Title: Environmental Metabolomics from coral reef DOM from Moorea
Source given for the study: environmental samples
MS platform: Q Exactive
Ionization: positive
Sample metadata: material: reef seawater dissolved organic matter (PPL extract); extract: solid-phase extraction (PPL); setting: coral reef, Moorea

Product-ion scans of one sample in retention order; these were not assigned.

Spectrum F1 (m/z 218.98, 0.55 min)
strong (>30%): 190.9889 200.9732
medium (5-30%): 134.9990 162.9940 172.9782 84.9599 153.0095 195.9730
weak (<5%): 182.9615 116.9884

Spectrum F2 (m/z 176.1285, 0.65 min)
strong (>30%): 117.0546 176.1282
medium (5-30%): 85.0285 84.0445 144.1020 116.0707
weak (<5%): 144.0656 118.0862 102.0914

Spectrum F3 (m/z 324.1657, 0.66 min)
strong (>30%): 292.1390 130.0864
medium (5-30%): 274.1285 146.0813 116.0707 87.0442 98.0602 112.0507 86.0966 84.0446 260.1129 88.0759 110.0714 190.1078 306.1534 160.0971 112.0758 242.1027

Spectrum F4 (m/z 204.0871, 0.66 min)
strong (>30%): 138.0551 126.0551 144.0657
medium (5-30%): 84.0446 96.0445 98.0601 168.0657 186.0764 97.0285 85.0286 204.0859
weak (<5%): 109.0285 127.0391 172.0970 81.0337 108.0445 80.0497 99.0440

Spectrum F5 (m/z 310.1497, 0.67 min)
strong (>30%): 278.1232 130.0865 116.0708
medium (5-30%): 158.0817 260.1127 124.1122 218.1026 146.0813 84.0446 98.0600 102.0552 87.0442 148.0965 292.1359 192.1382 103.0389 85.0285 117.0545

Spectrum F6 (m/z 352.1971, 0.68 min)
strong (>30%): 320.1705 174.1128 160.0972 144.1022 88.0759 85.0287
medium (5-30%): 98.0602 112.0760 115.0391 118.0865 83.0493 130.0868 86.0966 84.0447 128.0706 111.0441 142.0866 101.0598

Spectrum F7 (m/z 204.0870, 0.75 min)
strong (>30%): 138.0551 126.0551 144.0657
medium (5-30%): 84.0446 98.0601 96.0445 168.0657 97.0286 186.0763 204.0864 85.0287 130.0501 127.0392 109.0286
weak (<5%): 128.9510 146.9616 111.0441 114.0553

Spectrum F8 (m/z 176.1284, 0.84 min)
strong (>30%): 117.0547 176.1283
medium (5-30%): 85.0286 144.1020
weak (<5%): 100.0757 102.0914 130.0864 158.0814 98.0601

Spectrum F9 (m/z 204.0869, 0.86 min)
strong (>30%): 138.0551 126.0551 144.0656 84.0446
medium (5-30%): 96.0445 98.0602 168.0657 186.0762 97.0285 204.0866
weak (<5%): 127.0391 109.0285 108.0445 81.0337 99.0442 85.0286 114.0551

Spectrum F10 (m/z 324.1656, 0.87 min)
strong (>30%): 292.1390 324.1655 130.0864
medium (5-30%): 274.1284 160.0971 146.0813 87.0442 112.0506 98.0601 116.0708 306.1559 84.0456 190.1078 118.0864 88.0768 260.1128
weak (<5%): 242.1025 178.1079

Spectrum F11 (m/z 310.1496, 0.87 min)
strong (>30%): 278.1234 260.1129 116.0707 310.1498
medium (5-30%): 146.0814 102.0550 84.0445 242.1024 98.0601 176.0920 165.0547 130.0863 210.0764 292.1380 128.0707 127.0392 158.0810 87.0439

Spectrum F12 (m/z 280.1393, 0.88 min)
strong (>30%): 248.1130 230.1026
medium (5-30%): 170.0813 212.0919 280.1375 152.0709 146.0813 144.0657 104.0706 134.0602 110.0602 182.0811 126.0552 84.0445 124.0758
weak (<5%): 168.0657 194.0815 82.0654

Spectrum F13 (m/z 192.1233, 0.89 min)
strong (>30%): 118.0863 160.0970 84.0446 119.0493 98.0601 192.1228
medium (5-30%): 128.0706 142.0864 86.0602 100.0757 114.0914 174.1130 85.0285 102.0550 101.0598 133.0318 97.0649 112.0757

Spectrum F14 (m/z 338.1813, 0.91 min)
strong (>30%): 306.1549 160.0970 338.1822 144.1020
medium (5-30%): 130.0863 88.0758 262.1648 146.0815 84.0445 98.0602 174.1131 288.1441 87.0440 142.0865 112.0760 116.0706 274.1288 276.1444

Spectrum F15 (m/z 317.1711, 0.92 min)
strong (>30%): 317.1709
medium (5-30%): 273.1445 258.1212 186.1001 252.1106 284.1366 302.1471 199.1078
weak (<5%): 225.1236 198.0999 257.1133 253.1183 224.1159 187.0841 227.1029 224.0921 212.1155 197.0922

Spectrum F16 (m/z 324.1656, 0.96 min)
strong (>30%): 292.1390 130.0864
medium (5-30%): 146.0813 324.1680 274.1287 116.0707 87.0442 98.0602 256.1180 84.0446 190.1073 94.0652 128.0708 242.1033 88.0759 160.0970
weak (<5%): 260.1136 112.0759

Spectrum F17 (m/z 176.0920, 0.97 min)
strong (>30%): 84.0446 116.0707 144.0656
medium (5-30%): 144.1020 159.0653 158.0814 176.0918 100.0758 125.0026 98.0601
weak (<5%): 127.0754 82.0653 126.0915 127.0389 102.0550 106.9921 118.0862 99.0806

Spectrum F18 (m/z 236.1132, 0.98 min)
strong (>30%): 159.0654 126.0551
medium (5-30%): 138.0551 204.0868 84.0446 168.0657 186.0762 144.0657 218.1195 111.0442 98.0602
weak (<5%): 116.0708 97.0285 118.0499 99.0442 154.0504 176.0919 218.1013

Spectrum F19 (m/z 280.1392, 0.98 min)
strong (>30%): 248.1130 230.1027
medium (5-30%): 126.0551 170.0811 212.0918 146.0813 152.0707 142.0503 110.0602 144.0657 128.0707 134.0599 111.0440 262.0886 104.0708 88.0395 160.0607 84.0444

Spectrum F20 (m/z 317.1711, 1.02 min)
strong (>30%): 317.1710
medium (5-30%): 273.1445 258.1211 186.1000 252.1106 302.1470 284.1367 199.1078
weak (<5%): 225.1237 198.0998 253.1184 187.0841 257.1134 224.1157 227.1028 243.0974 224.0918 270.1208

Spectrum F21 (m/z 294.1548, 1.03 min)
strong (>30%): 262.1286 244.1181
medium (5-30%): 111.0442 134.0813 212.0916 129.0547 128.0708 134.0602 160.0968 152.0709 226.1073 85.0284 83.0493 138.0550 139.0391 86.0601 116.0709 126.0550

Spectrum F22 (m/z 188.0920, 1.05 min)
strong (>30%): 84.0445 128.0706 111.0441 126.0550 83.0493 170.0813 85.0285
medium (5-30%): 110.0601 188.0917 146.0813 86.0602 82.0653 129.0547 152.0706 98.0601 114.0550 142.0863
weak (<5%): 100.0757

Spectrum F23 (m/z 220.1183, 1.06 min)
strong (>30%): 170.0814 128.0707 111.0442 126.0551 188.0920 84.0446 83.0494 110.0602
medium (5-30%): 85.0286 146.0814 152.0709 86.0602 129.0547 82.0654 98.0601 114.0552
weak (<5%): 100.0758 102.0549

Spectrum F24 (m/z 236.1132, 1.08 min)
strong (>30%): 159.0655
medium (5-30%): 204.0869 128.0708 168.0658 186.0762 110.0603 126.0552 144.0656 111.0440 138.0552 218.1198 116.0708 86.0603
weak (<5%): 98.0602 130.0498 84.0445 117.0546 83.0494

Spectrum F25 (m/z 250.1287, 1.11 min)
strong (>30%): 200.0920 218.1026 126.0551 138.0551 128.0707 182.0814 140.0707 84.0446 158.0813 111.0441
medium (5-30%): 98.0602 141.0546 168.0660 110.0602 232.0993 146.0814 186.0764 144.0655

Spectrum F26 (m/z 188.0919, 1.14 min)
strong (>30%): 84.0446 128.0707 126.0551 111.0442 170.0814 83.0494 188.0925
medium (5-30%): 110.0602 146.0813 85.0286 86.0602 82.0654 152.0708 114.0552 100.0757 98.0602 129.0548 142.0863

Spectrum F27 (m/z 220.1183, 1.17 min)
strong (>30%): 128.0707 170.0814 188.0920 126.0551 110.0602 111.0442 146.0813 84.0446
medium (5-30%): 83.0494 152.0709 86.0602 85.0287 100.0757 82.0654 114.0550 98.0602 116.0708 102.0552

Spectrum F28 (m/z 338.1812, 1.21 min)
strong (>30%): 160.0971 306.1549 130.0865
medium (5-30%): 98.0603 118.0866 146.0814 288.1443 84.0445 142.0865 102.0552 144.1026 87.0442 88.0758 116.0707 100.1120 99.0441 112.0759 114.0914

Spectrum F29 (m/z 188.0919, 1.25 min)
strong (>30%): 128.0707 84.0446 111.0441 126.0550 170.0813
medium (5-30%): 188.0919 146.0813 110.0602 96.0445 83.0493 114.0551 85.0286 82.0654 86.0601 100.0758 97.0286 142.0865 156.0657

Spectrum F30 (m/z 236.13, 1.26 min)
strong (>30%): 236.1284 159.0654
medium (5-30%): 218.1192
weak (<5%): 97.0287 126.0552 117.0548 204.0869 138.0552 176.1063 190.1217 168.0656 162.0916 172.0968

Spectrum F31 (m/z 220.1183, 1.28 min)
strong (>30%): 128.0707 170.0813 111.0442 126.0550 188.0919
medium (5-30%): 84.0446 110.0601 146.0813 156.0655 83.0493 100.0757 114.0551 96.0445 86.0603 152.0709 138.0552 99.0440 82.0653

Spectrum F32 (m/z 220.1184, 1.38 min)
strong (>30%): 170.0814 128.0707 111.0442
medium (5-30%): 126.0551 188.0919 84.0446 110.0602 83.0494 152.0708 156.0656 114.0551 82.0654 96.0445 86.0601 132.1019
weak (<5%): 88.0759 98.0603 138.0551

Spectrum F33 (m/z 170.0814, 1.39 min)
strong (>30%): 128.0707 111.0442 83.0494 110.0602
medium (5-30%): 82.0653 170.0814 96.0445 84.0446 138.0551 152.0706 86.0602 98.0602 128.9509 124.0757 146.9620 127.0333 138.0914
weak (<5%): 100.0757

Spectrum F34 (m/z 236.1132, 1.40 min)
strong (>30%): 159.0654
medium (5-30%): 218.1186
weak (<5%): 126.0550 117.0549 186.0761 88.0757 168.0655 146.0811 176.1074 138.0547 141.0547 97.0287 190.1225 132.1020 204.0873

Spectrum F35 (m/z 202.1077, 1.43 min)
strong (>30%): 84.0446 99.0442 202.1073 83.0494 75.0444 111.0442 125.0600 142.0865 110.0602 128.0710 97.0649 170.0812
medium (5-30%): 170.1181 184.0972 143.0707 100.0758 124.0762 98.0603

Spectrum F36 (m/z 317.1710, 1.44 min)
strong (>30%): 317.1710
medium (5-30%): 186.1001 270.1211 197.0923 258.1575 226.1315
weak (<5%): 252.1107 241.1548 199.1079 239.1028 302.1472 243.0978 259.1291 225.1237 227.1392 211.1082 200.1159 238.0949

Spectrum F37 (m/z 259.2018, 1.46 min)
strong (>30%): 112.0758 259.2019
medium (5-30%): 130.0866 172.1334 189.1605
weak (<5%): 200.1283 241.1198 84.0809 100.1120 182.1181 199.1095

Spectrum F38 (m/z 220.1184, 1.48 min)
strong (>30%): 170.0814 128.0707 111.0442
medium (5-30%): 126.0551 188.0920 84.0446 110.0602 83.0493 156.0657 152.0708 82.0654 114.0551 96.0446 86.0602
weak (<5%): 98.0603 97.0286 98.0682 97.0647

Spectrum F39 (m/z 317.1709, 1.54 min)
strong (>30%): 317.1708
medium (5-30%): 186.1000 270.1210 197.0922 258.1573 226.1314
weak (<5%): 252.1105 199.1076 241.1548 302.1469 239.1029 243.0975 225.1237 211.1077 227.1393 259.1291 200.1156 153.0294

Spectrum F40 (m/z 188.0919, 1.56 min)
strong (>30%): 128.0707 146.0813 114.0551 156.0656
medium (5-30%): 111.0442 84.0446 86.0602 126.0551 188.0917 96.0445 170.0813 83.0494 129.0547 110.0601 142.0863
weak (<5%): 98.0602 82.0653 97.0285

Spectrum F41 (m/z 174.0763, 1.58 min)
strong (>30%): 132.0656 128.0707 100.0394
medium (5-30%): 142.0500 156.0657 96.0444 114.0551 174.0762 86.0602 117.0547 88.0758
weak (<5%): 98.0602 82.0290 85.0286 114.0916

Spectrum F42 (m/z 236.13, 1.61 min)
strong (>30%): 159.0654 236.1282
medium (5-30%): 218.1179
weak (<5%): 117.0547 126.0550 121.0762 88.0759 146.0813 111.0440 168.0650 186.0762 86.0603 190.1223 99.0442 138.0549 204.0864 132.1020 218.0818

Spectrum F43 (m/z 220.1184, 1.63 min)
strong (>30%): 170.0813 128.0707 111.0442 126.0548
medium (5-30%): 188.0919 83.0494 84.0446 110.0601 156.0655 152.0705 98.0680 101.0599 114.0550 82.0653 97.0648 90.0550 97.0285 126.0634

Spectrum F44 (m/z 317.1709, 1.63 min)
strong (>30%): 317.1708
medium (5-30%): 186.1001 270.1210 197.0922 258.1574 226.1314
weak (<5%): 252.1105 241.1548 199.1076 302.1471 239.1029 243.0977 259.1289 225.1238 211.1079 227.1392 200.1155 224.1162

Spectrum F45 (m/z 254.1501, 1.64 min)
strong (>30%): 124.0871 170.0926 254.1486
medium (5-30%): 127.0390 109.0762 208.1459 155.0340 169.0500 236.1386
weak (<5%): 173.0443 99.0444 236.0923 87.0443 205.0713 111.0442 97.0284 85.0286 112.0871

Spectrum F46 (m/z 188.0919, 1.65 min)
strong (>30%): 128.0707 111.0442 84.0446 170.0813 83.0494 126.0551 129.0548 188.0919 146.0813
medium (5-30%): 114.0551 110.0601 156.0657 142.0865 86.0602 99.0442 82.0654 97.0285 96.0446

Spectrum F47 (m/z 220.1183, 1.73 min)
strong (>30%): 170.0814 128.0707 111.0442
medium (5-30%): 126.0550 84.0446 83.0493 188.0921 110.0603 152.0709 90.0552 82.0654 98.0600 156.0658 114.0552 86.0602 174.0915 202.1221 113.0598

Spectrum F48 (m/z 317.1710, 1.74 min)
strong (>30%): 317.1712
medium (5-30%): 186.1002 270.1212 197.0924 258.1575 226.1316
weak (<5%): 252.1108 302.1471 241.1552 199.1078 239.1030 211.1081 259.1289 227.1392 243.0974 225.1240 238.0951 200.1160

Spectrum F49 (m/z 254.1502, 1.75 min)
strong (>30%): 124.0871 170.0926 254.1489
medium (5-30%): 109.0761 208.1459 155.0341 236.0912 236.1393 169.0496
weak (<5%): 205.0720 127.0392 184.1085 87.0443 187.0603 111.0446 99.0442 85.0286 159.0657

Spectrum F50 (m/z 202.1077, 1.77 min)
strong (>30%): 84.0446 126.0551 140.0706 142.0865 202.1073 99.0442 98.0602 75.0444
medium (5-30%): 111.0442 110.0602 83.0494 128.0708 125.0599 124.0759 170.1177 170.0814 184.0972 143.0706

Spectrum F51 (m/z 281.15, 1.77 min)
strong (>30%): 281.1499
medium (5-30%): 263.1391 245.1289
weak (<5%): 263.1031 127.0386 219.1493 147.0806 123.0790 264.0859 111.0441 157.1014 189.0903 161.0963 119.0855 203.1067 217.1223 249.0856 93.0702

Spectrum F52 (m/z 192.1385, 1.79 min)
strong (>30%): 192.1385
medium (5-30%): 119.0493
weak (<5%): 174.0913 133.0648 174.1275 146.0963 100.0757 132.0114 177.1153

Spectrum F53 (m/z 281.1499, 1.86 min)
strong (>30%): 281.1498
medium (5-30%): 245.1290 263.1394
weak (<5%): 263.1027 127.0394 123.0796 264.1239 219.1132 264.0874 119.0854 107.0854 154.0499 235.1460 147.0802 235.1083 182.0805 122.0713 105.0697

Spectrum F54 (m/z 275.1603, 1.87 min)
strong (>30%): 139.0867 181.0974
medium (5-30%): 163.0868 154.0866 233.1498 215.1393 183.1136 201.1235 112.0759 140.0705
weak (<5%): 225.1230 257.1498 113.0597 157.0987 85.0286 109.0648

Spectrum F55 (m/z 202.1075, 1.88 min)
strong (>30%): 84.0446 126.0551 142.0864 140.0708 98.0602 99.0442 83.0494 111.0442 128.0707 202.1070 110.0602 125.0598
medium (5-30%): 170.0813 124.0759 152.0707 143.0704 184.0972 100.0758

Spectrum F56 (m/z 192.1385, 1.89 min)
strong (>30%): 192.1384
medium (5-30%): 119.0493
weak (<5%): 174.0914 132.0116 174.1270 146.0963 100.0757 133.0647 148.0755 177.1149 99.0806

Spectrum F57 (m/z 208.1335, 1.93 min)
strong (>30%): 208.1335 131.0493
medium (5-30%): 103.0543 107.0492 149.0599
weak (<5%): 190.0861 84.9598 79.0545 162.0912 190.1217 143.9970 99.0440

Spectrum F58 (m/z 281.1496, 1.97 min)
strong (>30%): 281.1497
medium (5-30%): 245.1290 263.1392
weak (<5%): 263.1035 123.0793 221.1312 136.0757 264.1237 150.0552 219.1131 264.0863 235.1073 217.1224 219.1501 154.0502 109.0648 161.0592 127.0390

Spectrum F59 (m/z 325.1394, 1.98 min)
strong (>30%): 325.1400 307.1289
medium (5-30%): 289.1189 307.0913 308.1119 279.1340 307.1671 262.1076 261.1213 105.0701
weak (<5%): 279.0968 293.1435 290.1033 237.0876 188.1075 140.0710 218.1178 84.0808

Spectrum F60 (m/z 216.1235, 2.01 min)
strong (>30%): 216.1235 102.0551
medium (5-30%): 115.0755 129.1024 171.1129 154.1231 97.0650 87.0443 156.0658 142.0863 198.9755 198.0763 152.0706
weak (<5%): 114.0551 184.0972 113.0597 111.0439 83.0493

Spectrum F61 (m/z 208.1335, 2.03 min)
strong (>30%): 208.1335 131.0493
medium (5-30%): 103.0543 107.0492 149.0599
weak (<5%): 84.9599 79.0545 190.1229 190.0855 143.9973

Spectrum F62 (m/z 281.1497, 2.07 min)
strong (>30%): 281.1495
medium (5-30%): 245.1288 263.1390
weak (<5%): 263.1035 150.0550 264.1232 235.1120 221.1297 264.0871 136.0771 189.0918 249.1238

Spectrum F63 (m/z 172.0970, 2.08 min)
strong (>30%): 172.0970 96.0444 113.0597 154.0863
medium (5-30%): 112.0758 85.0649 110.0601 95.0492 98.0601 130.0864 102.0550
weak (<5%): 148.9771 83.0492 131.0704 109.1011 130.9665 84.0810 128.0706

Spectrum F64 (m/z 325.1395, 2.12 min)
strong (>30%): 325.1402 307.1283
medium (5-30%): 279.1334 308.1142 289.1197 275.1031 261.1262 307.0909 131.0705
weak (<5%): 262.1077 293.1130 290.1019 247.1068 220.0973 105.0701 177.0913 87.0441 278.9699

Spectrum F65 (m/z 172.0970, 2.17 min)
strong (>30%): 172.0971 96.0445 113.0598 154.0864
medium (5-30%): 112.0758 102.0551 85.0650 110.0602 95.0492 98.0602
weak (<5%): 130.0864 131.0703 148.9772 83.0493 109.1013 84.0810 140.1072 128.0707

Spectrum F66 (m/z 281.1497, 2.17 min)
strong (>30%): 281.1506
medium (5-30%): 263.1392 245.1293
weak (<5%): 263.1029 182.0819 162.0412 150.0554 207.1140 168.0657 235.1094 136.0618 264.1242 237.1237 111.0441 147.0804 235.1450 97.0285 124.0760

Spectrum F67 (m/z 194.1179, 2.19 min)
strong (>30%): 194.1179 176.1071
medium (5-30%): 148.1122 135.0442
weak (<5%): 176.1427 162.0916 80.0497 176.0714 134.0967 136.0759 166.0858 148.0759 107.0489 124.0506 162.0549 85.0285 149.0596 137.0842

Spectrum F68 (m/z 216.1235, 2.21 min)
strong (>30%): 216.1230 98.0601 140.0707
medium (5-30%): 113.0597 156.1021 198.9755 125.0598 184.0969 124.0758 142.0864 166.0865 172.0970 154.1229 112.0756 83.0494 97.0649
weak (<5%): 120.0571 85.0650

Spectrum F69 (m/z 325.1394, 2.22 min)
strong (>30%): 325.1402 307.1289
medium (5-30%): 289.1186 275.1035 308.1131 278.9699 307.0902 279.1328 293.1131 81.0337
weak (<5%): 262.1082 231.1134 261.1215 163.0419 130.0503 124.0759 265.1185 247.1070

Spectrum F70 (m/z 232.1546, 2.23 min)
strong (>30%): 99.0441
medium (5-30%): 232.1548 173.0809
weak (<5%): 85.0285

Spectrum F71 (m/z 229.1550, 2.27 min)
strong (>30%): 116.0708 86.0966
medium (5-30%): 229.1557
weak (<5%): 151.0393

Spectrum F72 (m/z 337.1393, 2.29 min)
strong (>30%): 337.1398
medium (5-30%): 319.1287 301.1186 305.1125
weak (<5%): 275.1405 291.1335 319.1647 320.1173 273.1230 287.1039 259.1080 277.1189 99.0443 120.0809 319.0915 205.0977 85.0285 246.1008

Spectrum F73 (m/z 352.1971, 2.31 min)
strong (>30%): 160.0971 174.1127 320.1705 144.1021
medium (5-30%): 85.0285 88.0758 143.0704 97.0649 334.1343 112.0757 98.0602 334.1841 84.0446 114.0914 142.0863 101.0597 83.0493 82.0653

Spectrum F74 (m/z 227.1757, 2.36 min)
strong (>30%): 227.1756
medium (5-30%): 209.1651 96.0808 114.0915
weak (<5%): 113.1074 79.0545 115.0754 97.0649
